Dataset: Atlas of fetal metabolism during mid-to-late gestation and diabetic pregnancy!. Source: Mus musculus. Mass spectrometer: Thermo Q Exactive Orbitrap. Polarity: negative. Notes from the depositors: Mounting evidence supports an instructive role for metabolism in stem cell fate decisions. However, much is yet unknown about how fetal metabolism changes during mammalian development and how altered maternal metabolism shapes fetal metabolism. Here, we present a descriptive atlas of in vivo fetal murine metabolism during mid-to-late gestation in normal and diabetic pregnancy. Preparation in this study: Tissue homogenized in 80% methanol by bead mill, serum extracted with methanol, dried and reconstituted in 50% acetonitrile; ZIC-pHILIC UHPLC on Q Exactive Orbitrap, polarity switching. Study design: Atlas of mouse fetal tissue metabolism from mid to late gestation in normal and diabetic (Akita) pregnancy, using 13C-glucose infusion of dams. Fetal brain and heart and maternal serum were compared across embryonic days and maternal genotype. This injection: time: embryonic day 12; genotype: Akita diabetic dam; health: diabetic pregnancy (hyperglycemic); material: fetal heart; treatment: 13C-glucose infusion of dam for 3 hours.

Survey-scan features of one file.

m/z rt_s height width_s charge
201.1119 263 2.2e5 48 -
185.0805 263 1.2e5 48 -
193.0705 263 1.1e5 35 -
161.0440 263 8.8e4 149 -
396.0702 263 7.8e4 17 -
130.0696 263 7.2e4 20 -
130.0923 263 4.5e4 26 -
130.0804 263 4.5e4 14 -
130.0900 263 4.0e4 35 -
159.0284 263 2.8e4 64 -
184.9891 263 2.8e4 55 -
144.0440 263 2.5e4 29 -
125.0454 263 2.3e4 14 -
141.0179 263 1.8e4 48 -
241.1071 263 1.6e4 51 -
379.0552 263 1.3e4 20 -
270.1010 266 9.4e4 39 -
144.9740 266 6.3e4 67 -
291.0396 266 6.0e4 39 -
348.0900 266 5.5e4 39 -
154.0243 266 3.1e4 48 -
393.0709 266 2.2e4 36 -
150.0159 266 1.9e4 25 -
308.0724 270 8.8e4 19 -
342.1199 270 7.1e4 16 -
179.9572 270 2.7e4 16 -
267.0823 270 2.5e4 19 -
286.0899 270 1.8e4 29 -
302.0346 273 1.1e5 16 -
130.1011 273 7.5e4 19 -
283.0878 273 6.3e4 22 -
236.9789 273 6.0e4 22 -
101.9793 273 5.4e4 29 -
100.0514 273 3.7e4 42 -
130.0458 273 3.4e4 22 -
162.9385 273 2.7e4 19 -
235.9525 273 2.6e4 25 -
484.1623 273 1.8e4 16 -
146.9585 273 1.7e4 12 -
147.9616 273 1.6e4 12 -
200.0512 273 1.3e4 12 -
130.1062 273 1.2e4 16 -
152.0086 276 2.0e5 25 -
103.0134 276 1.8e5 29 -
328.0987 276 1.7e5 16 -
220.0919 276 1.7e5 29 1
300.1191 276 8.7e4 29 -
239.9864 276 7.2e4 22 -
350.0803 276 6.0e4 12 -
444.1971 276 5.1e4 32 -
209.9479 276 4.7e4 12 -
123.9872 276 4.6e4 29 -
241.8979 276 4.5e4 12 -
448.1744 276 4.3e4 55 1
358.0527 276 4.3e4 16 -
265.1033 276 4.1e4 19 -
205.0818 276 4.0e4 19 -
161.0917 276 3.9e4 19 -
124.9825 276 3.7e4 19 -
539.1855 276 3.7e4 12 -
136.0059 276 3.7e4 35 -
231.0975 276 3.6e4 29 -
148.9688 276 2.5e4 19 -
131.0828 276 2.5e4 38 -
531.2138 276 2.3e4 16 -
363.0798 276 1.9e4 12 -
281.0618 276 1.8e4 22 -
186.9571 276 1.7e4 12 -
143.9900 276 1.5e4 19 -
160.0964 279 1.9e5 38 1
281.0980 279 1.3e5 22 -
251.0310 279 8.1e4 32 -
151.0246 279 4.0e4 25 -
130.0818 279 3.8e4 19 -
239.0511 279 3.2e4 25 -
121.0136 279 2.8e4 66 -
349.0850 279 2.6e4 22 -
257.0883 279 2.6e4 25 -
145.9692 279 2.2e4 25 -
146.9851 279 1.9e4 19 -
185.0917 279 1.7e4 39 -
158.1171 282 1.5e5 38 1
264.1081 282 1.3e5 38 1
179.0655 282 8.2e4 25 -
130.1027 282 7.7e4 39 -
130.0809 282 5.3e4 25 -
320.0836 282 4.8e4 25 -
202.1153 282 2.3e4 39 -
180.0287 282 1.8e4 29 -
166.0471 282 1.7e4 19 -
453.1280 282 1.6e4 16 -
153.0348 282 1.1e4 28 -
187.0711 285 1.6e5 28 1
220.1179 285 3.4e4 41 -
184.0967 285 3.2e4 38 -
131.0085 285 2.4e4 34 -
142.9946 285 2.3e4 57 -
189.0868 285 1.8e4 13 -
112.0138 285 1.4e4 13 -
144.0287 289 2.2e5 22 1
195.0432 289 4.6e4 25 -
250.0670 289 4.6e4 25 -
253.0490 289 2.6e4 25 -
329.0841 289 2.5e4 32 -
283.1324 289 2.4e4 19 -
266.0888 289 2.1e4 28 -
100.0389 289 2.0e4 41 -
372.1233 289 2.0e4 34 -
148.0615 289 1.7e4 16 -
236.0038 289 1.6e4 29 -
418.1818 289 1.3e4 28 -
209.0402 292 9.4e4 22 1
126.0182 292 8.8e4 25 -
266.0622 292 8.6e4 19 -
95.0236 292 8.0e4 28 -
150.0380 292 8.0e4 22 -
306.0753 292 7.5e4 70 -
231.0224 292 7.2e4 16 -
296.0726 292 5.8e4 19 -
233.0203 292 3.3e4 13 -
146.0640 292 3.0e4 25 -
512.2529 292 2.8e4 34 -
188.0350 292 2.8e4 13 -
168.0264 292 2.6e4 22 -
467.1612 292 2.5e4 19 -
476.1691 292 2.4e4 48 -
166.0603 292 2.3e4 19 -
199.0712 292 2.2e4 25 -
184.9512 292 2.1e4 28 -
357.1328 292 2.1e4 13 -
249.0888 292 2.0e4 31 -
185.0555 292 1.3e4 25 -
317.0995 295 1.6e5 31 1
189.0391 295 1.5e5 15 -
203.0660 295 1.2e5 25 -
152.5331 295 9.0e4 44 -
225.0633 295 6.5e4 15 -
74.0233 295 4.9e4 31 -
192.0321 295 4.4e4 34 -
155.0335 295 4.1e4 31 -
320.1605 295 4.0e4 12 -
418.1278 295 3.6e4 34 -
171.0399 295 2.7e4 16 -
153.0291 295 2.5e4 25 -
104.0338 295 1.8e4 16 -
182.0114 295 1.8e4 12 -
203.0913 295 1.6e4 48 -
154.0606 295 1.6e4 22 -
224.0915 295 1.5e4 28 -
163.0135 295 1.3e4 22 -
244.1181 295 1.1e4 16 -
126.9035 298 2.4e5 19 -
284.0144 298 1.6e5 12 -
267.0727 298 1.6e5 31 1
80.9724 298 6.9e4 9 -
388.1174 298 5.9e4 38 -
414.1689 298 4.0e4 12 -
437.1679 298 3.4e4 12 -
155.0447 298 3.3e4 28 -
187.0835 298 2.7e4 31 -
176.0009 298 2.3e4 12 -
114.0181 298 2.2e4 34 -
290.1238 298 2.1e4 28 -
305.0114 298 2.0e4 22 -
112.0389 298 2.0e4 127 -
355.0541 301 1.2e5 15 -
130.0495 301 1.2e5 35 -
344.0740 301 1.1e5 12 -
346.0898 301 9.3e4 15 -
403.1110 301 8.1e4 19 -
337.0433 301 8.0e4 28 -
274.0801 301 7.6e4 44 2
602.1964 301 6.3e4 16 -
262.0325 301 5.1e4 12 -
316.1154 301 4.7e4 19 -
425.1083 301 4.4e4 22 -
590.1770 301 3.7e4 15 -
166.0311 301 2.5e4 34 -
499.1853 301 1.6e4 28 -
88.0025 301 1.4e4 28 -
182.9907 304 9.0e4 80 -
516.1594 304 5.8e4 19 -
398.8638 304 3.2e4 16 -
326.9494 304 3.2e4 13 -
517.1439 304 3.2e4 12 -
738.1859 304 3.0e4 19 -
446.1778 304 3.0e4 16 -
727.2475 304 2.8e4 16 -
549.1674 304 2.5e4 38 -
134.0807 304 1.8e4 25 -
82.0283 304 1.6e4 28 -
399.1028 307 2.2e5 28 -
198.9613 307 1.7e5 12 -
399.1163 307 1.2e5 28 -
398.9746 307 8.0e4 22 -
199.0813 307 7.1e4 25 -
399.1412 307 6.7e4 19 -
537.0867 307 6.4e4 22 -
646.2228 307 6.0e4 16 -
399.0293 307 5.8e4 25 -
